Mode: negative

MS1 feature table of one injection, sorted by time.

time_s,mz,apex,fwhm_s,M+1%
226,938.047,1.1e1,4,-
227,145.930,7.1e0,5,-
227,372.043,1.9e1,3,-
228,859.122,1.5e1,2,-
228,178.976,5.1e0,4,-
228,466.082,2.9e1,2,-
228,152.896,2.2e1,3,-
228,493.980,1.5e1,3,-
228,388.056,1.3e1,5,-
228,100.933,6.1e0,8,-
229,631.233,1.0e1,3,-
229,925.073,8.1e0,6,-
229,812.308,2.4e1,4,-
229,578.097,1.7e1,5,-
230,116.930,3.2e1,11,-
230,922.122,2.2e1,3,-
230,295.080,4.1e1,3,-
230,526.032,3.3e1,4,-
230,485.042,3.2e1,5,-
230,484.024,3.0e1,4,-
230,822.152,2.5e1,3,-
230,367.105,2.4e1,4,-
230,277.072,2.3e1,3,-
230,443.048,2.1e1,3,-
230,923.090,2.0e1,4,-
230,894.162,5.1e0,5,-
231,372.048,2.0e1,10,-
231,305.958,1.2e1,5,-
231,193.053,1.3e1,3,-
231,865.216,5.1e0,4,-
232,581.191,2.9e1,3,-
232,432.197,2.3e1,3,-
232,132.866,5.1e0,3,-
233,134.989,1.2e1,3,-
234,137.011,4.1e1,14,-
234,146.943,9.1e0,5,-
235,1008.050,3.8e1,2,-
235,713.115,9.1e0,6,-
235,103.923,8.4e0,8,-
235,162.897,5.1e0,5,-
